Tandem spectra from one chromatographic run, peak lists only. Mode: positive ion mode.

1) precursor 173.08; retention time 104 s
         m/z    intensity
=========================
      172.97          291
      156.97          321
      154.96          199
      152.95          205
      142.98         1000
      138.95          172
      133.98          749
      122.02          164
       97.01          215
       84.96          498

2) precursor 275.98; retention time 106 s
         m/z    intensity
=========================
      254.96           42
      253.96           50
      252.96          357
      248.94           28
      236.95           72
      235.95           90
      234.95         1000
      216.94          167
      198.93           87
      170.96           27

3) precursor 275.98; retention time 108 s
         m/z    intensity
=========================
      254.96           37
      253.96           36
      252.96          359
      236.95           67
      235.95          127
      234.95         1000
      217.94           24
      216.94          135
      198.93           68
      152.95           23

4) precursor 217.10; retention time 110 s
         m/z    intensity
=========================
      216.94          962
      215.02         1000
      200.95          469
      198.93          557
      197.01          708
      194.94          815
      176.94          375
      158.92          360
      105.04          777
       84.96          481

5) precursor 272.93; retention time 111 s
         m/z    intensity
=========================
      257.97           25
      252.96          362
      242.92           27
      235.95           20
      234.95         1000
      216.94          143
      198.93           64

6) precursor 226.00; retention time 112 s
         m/z    intensity
=========================
      209.95           71
      200.95           75
      192.99           65
      185.97           70
      184.97          930
      174.98         1000
      166.96          100
      158.99           82
      156.97          347
      138.96          114

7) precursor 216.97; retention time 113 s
         m/z    intensity
=========================
      216.94          704
      215.02         1000
      200.94          240
      198.93          235
      197.01          867
      194.94          544
      176.94          296
      158.93          342
      105.03          551
       84.96          335

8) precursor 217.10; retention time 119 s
         m/z    intensity
=========================
      216.94          319
      215.02         1000
      200.95          510
      198.93          411
      197.01          862
      194.95          395
      176.94          477
      130.93          209
      105.03          729
       84.96          215

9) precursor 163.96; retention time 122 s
         m/z    intensity
=========================
      163.97          144
      143.99           68
      142.98         1000
      133.98          594
      124.98           95
      115.97           78
      105.04           65
      102.97          149
       97.00          104
       84.96          690

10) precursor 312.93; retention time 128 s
         m/z    intensity
=========================
      312.93          352
      294.92          336
      276.91           73
      264.91           51
      260.92           70
      210.93          108
      150.06           69
      149.06         1000
      105.03          386
       84.96           53

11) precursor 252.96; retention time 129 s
         m/z    intensity
=========================
      252.96          346
      239.93           33
      236.95           50
      235.95           86
      234.95         1000
      230.93           40
      216.94          153
      198.93           82
      194.95           20
      174.99           22

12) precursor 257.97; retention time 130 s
         m/z    intensity
=========================
      254.95           77
      252.96          383
      248.94          180
      236.95           83
      235.95           99
      234.95         1000
      230.93           97
      216.94          126
      198.93          105
      158.93           68

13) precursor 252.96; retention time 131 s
         m/z    intensity
=========================
      252.96          377
      236.95           47
      235.95          118
      234.95         1000
      232.93           40
      230.93           39
      216.94          200
      198.93          107
      194.95           40
      172.97           37

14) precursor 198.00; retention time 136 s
         m/z    intensity
=========================
      194.99          165
      192.98          100
      176.98          425
      175.98           60
      174.98         1000
      158.97          110
      156.97          237
      138.96           76
      125.00           47
      106.99           55

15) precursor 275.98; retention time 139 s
         m/z    intensity
=========================
      254.96           38
      253.96           38
      252.96          344
      236.95           60
      235.95          128
      234.95         1000
      216.94          144
      198.93           82

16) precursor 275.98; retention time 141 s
         m/z    intensity
=========================
      266.95           20
      254.96           24
      253.96           27
      252.96          330
      236.95           80
      235.95          103
      234.95         1000
      216.94          126
      198.93           72

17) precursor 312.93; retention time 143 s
         m/z    intensity
=========================
      312.93          210
      308.91           66
      299.90           89
      296.92           69
      294.92          339
      290.90           98
      276.91           85
      269.92           90
      149.06         1000
      105.03          296

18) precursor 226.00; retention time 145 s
         m/z    intensity
=========================
      202.98           61
      200.94          130
      192.99           63
      185.97           40
      184.97          643
      174.98         1000
      166.96           97
      158.99           60
      156.98          328
      138.96           99

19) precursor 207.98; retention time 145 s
         m/z    intensity
=========================
      192.99           61
      184.97          242
      174.99         1000
      166.96           36
      158.99           57
      156.98          294
      138.96          127
      120.95           49
      105.03           43
       84.96          132

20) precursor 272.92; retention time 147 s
         m/z    intensity
=========================
      269.92           23
      252.96          321
      234.95         1000
      232.93           21
      216.94          133
      198.93           82

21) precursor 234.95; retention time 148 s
         m/z    intensity
=========================
      234.95         1000
      232.93           27
      218.94           25
      216.94          176
      200.94           39
      198.93          120
      174.99           33
      168.97           25
      158.93           32
       84.96           29

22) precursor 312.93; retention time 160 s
         m/z    intensity
=========================
      312.93          179
      308.91           83
      299.91           85
      294.92          344
      290.90           97
      276.91           83
      269.92          113
      150.06           84
      149.06         1000
      105.03          530

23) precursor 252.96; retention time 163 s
         m/z    intensity
=========================
      252.96          365
      248.94           55
      236.95           98
      235.95           64
      234.95         1000
      232.93           66
      230.93           43
      216.94          141
      198.93           92
      174.98           45

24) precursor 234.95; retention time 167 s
         m/z    intensity
=========================
      234.95         1000
      216.94          198
      212.94           29
      203.94           28
      202.95           25
      199.93           26
      198.93          115
      176.94           30
      105.03           27
       84.96           27

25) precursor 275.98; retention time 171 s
         m/z    intensity
=========================
      266.95           23
      254.96           21
      253.96           43
      252.96          338
      236.95           89
      235.95          103
      234.95         1000
      217.94           24
      216.94          119
      198.93           90

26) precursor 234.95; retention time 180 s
         m/z    intensity
=========================
      234.95         1000
      232.93           60
      230.93           35
      216.94          141
      200.94           47
      198.93          133
      194.95           65
      193.95           71
      170.96           31
       84.96           46

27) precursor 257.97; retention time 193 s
         m/z    intensity
=========================
      254.96           68
      252.96          319
      248.94           81
      236.95          133
      235.95           97
      234.95         1000
      230.93           89
      216.94          135
      198.93           70
      158.93           94

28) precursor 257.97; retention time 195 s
         m/z    intensity
=========================
      252.96          392
      248.94           81
      236.95          112
      235.95           70
      234.95         1000
      230.93           65
      216.94          138
      212.92           66
      198.93           67
      158.93           59

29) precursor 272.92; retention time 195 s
         m/z    intensity
=========================
      273.17           40
      257.97           23
      252.96          323
      234.95         1000
      216.94          146
      198.93           66

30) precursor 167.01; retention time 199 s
         m/z    intensity
=========================
      156.97           38
      142.98          101
      138.99           39
      133.98           27
      120.98          107
      105.03           49
      102.97          198
       84.96         1000

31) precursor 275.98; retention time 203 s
         m/z    intensity
=========================
      254.96           34
      253.96           40
      252.96          341
      236.95           59
      235.95          109
      234.95         1000
      216.94          134
      198.93           56

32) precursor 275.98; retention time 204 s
         m/z    intensity
=========================
      254.96           27
      253.96           25
      252.96          354
      236.95           69
      235.95          119
      234.95         1000
      216.94          143
      198.93           89

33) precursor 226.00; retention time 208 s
         m/z    intensity
=========================
      209.95           67
      200.95          126
      193.95           56
      191.94           81
      184.97          880
      175.98           97
      174.98         1000
      166.96           58
      156.97          351
      138.96           96

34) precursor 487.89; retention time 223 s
         m/z    intensity
=========================
      464.88          182
      448.86          185
      447.86          157
      446.87          928
      430.85          206
      429.85          299
      428.85         1000
      410.85          254
      386.90          156
      368.89          711

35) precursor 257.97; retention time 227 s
         m/z    intensity
=========================
      254.96           79
      253.96           59
      252.96          398
      248.94          126
      236.95          123
      235.95           99
      234.95         1000
      216.94          165
      212.92           61
      158.93           84

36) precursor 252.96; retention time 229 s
         m/z    intensity
=========================
      252.96          298
      239.94           82
      236.95           80
      234.95         1000
      232.93          128
      230.93           72
      216.94          125
      212.94           67
      176.94           71
       84.96           73

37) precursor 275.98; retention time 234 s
         m/z    intensity
=========================
      254.96           26
      253.96           31
      252.96          380
      236.95           69
      235.95           91
      234.95         1000
      230.93           36
      216.94          154
      198.93          107
       84.96           35

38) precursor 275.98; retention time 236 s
         m/z    intensity
=========================
      254.96           32
      253.96           41
      252.96          356
      248.94           25
      236.95           78
      235.95          100
      234.95         1000
      230.93           33
      216.94          118
      198.93           79

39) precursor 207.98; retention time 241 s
         m/z    intensity
=========================
      184.97          452
      175.98          124
      174.98         1000
      166.96           96
      158.99          122
      156.97          411
      138.96          143
      122.97           94
      105.03           99
       84.96          331

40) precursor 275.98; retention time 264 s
         m/z    intensity
=========================
      254.96           25
      253.96           35
      252.96          374
      236.95           82
      235.95           74
      234.95         1000
      230.93           30
      216.94          110
      213.92           31
      198.93           95

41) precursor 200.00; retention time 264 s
         m/z    intensity
=========================
      194.99          207
      176.98         1000
      174.98          886
      170.96          106
      158.97          210
      156.97          316
      140.96          106
      138.96          172
      125.00          197
      106.99          107

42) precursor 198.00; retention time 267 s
         m/z    intensity
=========================
      194.99          203
      176.98          418
      174.98         1000
      170.96           81
      158.97          110
      156.97          176
      140.96          114
      138.96          106
      125.00           94
      106.99           69

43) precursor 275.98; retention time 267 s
         m/z    intensity
=========================
      254.96           43
      253.96           28
      252.96          315
      236.95           92
      235.95          123
      234.95         1000
      222.94           27
      216.94          101
      215.02           27
      198.93           86

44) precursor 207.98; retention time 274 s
         m/z    intensity
=========================
      192.99          101
      184.97          396
      176.98          131
      174.99         1000
      158.99          150
      156.97          324
      138.96          246
      105.04          109
      102.97          114
       84.96          452

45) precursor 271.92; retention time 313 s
         m/z    intensity
=========================
      269.92          148
      257.27          153
      256.26         1000
      234.95          363
      230.93          194
      230.25          270
      212.24          180
      106.09          713
      102.09          351
       88.08          553

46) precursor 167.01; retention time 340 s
         m/z    intensity
=========================
      142.98          122
      138.99           36
      134.48           36
      133.98           59
      124.97           31
      120.98          111
      102.97          205
       84.96         1000

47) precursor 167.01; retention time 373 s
         m/z    intensity
=========================
      143.49           38
      142.98          149
      133.98           70
      124.97           33
      120.98           82
      102.97          199
       84.96         1000

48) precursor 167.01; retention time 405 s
         m/z    intensity
=========================
      142.98          131
      120.98           42
      102.97          211
       85.96           37
       84.96         1000

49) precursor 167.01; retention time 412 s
         m/z    intensity
=========================
      142.98          190
      133.98          123
      120.98           55
      102.97          196
       84.96         1000

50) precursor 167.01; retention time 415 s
         m/z    intensity
=========================
      142.98          156
      134.48           37
      133.98          119
      120.98           70
      102.97          139
       85.96           39
       84.96         1000

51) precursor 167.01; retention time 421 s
         m/z    intensity
=========================
      142.98          137
      138.99           38
      133.98          126
      120.98           67
      115.97           41
      102.97          155
       84.96         1000

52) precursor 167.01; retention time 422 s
         m/z    intensity
=========================
      142.99          140
      133.98          120
      120.98           60
      102.97          170
       84.96         1000

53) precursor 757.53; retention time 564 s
         m/z    intensity
=========================
      757.52         1000
      757.45           78
      158.96           55

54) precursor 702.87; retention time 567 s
         m/z    intensity
=========================
      430.92           53
      362.93          163
      294.94          121
      227.95           67
      226.95         1000
      158.96          156

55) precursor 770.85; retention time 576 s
         m/z    intensity
=========================
      540.78           53
      430.91          114
      362.93          191
      226.95         1000
      158.97           76

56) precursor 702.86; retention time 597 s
         m/z    intensity
=========================
      430.92           58
      362.93          178
      294.94           58
      265.96           24
      227.95           39
      226.95         1000
      216.92           20
      158.96          217
       90.98           58

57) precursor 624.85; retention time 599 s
         m/z    intensity
=========================
      623.03          193
      622.43           29
      622.03         1000
      621.41           49
      558.01           29
      540.01          121
      226.95          166
      218.92           36
      216.92           88
      158.96           45

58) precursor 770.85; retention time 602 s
         m/z    intensity
=========================
      498.90           39
      430.91          163
      362.92          227
      294.94          121
      265.96           30
      228.96           31
      227.95           30
      226.95         1000
      158.96          140
       90.98           91

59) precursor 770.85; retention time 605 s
         m/z    intensity
=========================
      498.91           32
      430.91          144
      362.93          186
      294.94           65
      227.96           39
      226.95         1000
      158.96          121
       90.98           67

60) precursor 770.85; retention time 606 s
         m/z    intensity
=========================
      430.92          120
      362.93          182
      294.94           76
      228.96           42
      227.96           36
      226.95         1000
      216.92           24
      158.96          156
       90.98           67

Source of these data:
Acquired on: impact
This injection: method: C18 RP-UHPLC, positive mode, Bruker Maxis Impact; run type: blank
Project: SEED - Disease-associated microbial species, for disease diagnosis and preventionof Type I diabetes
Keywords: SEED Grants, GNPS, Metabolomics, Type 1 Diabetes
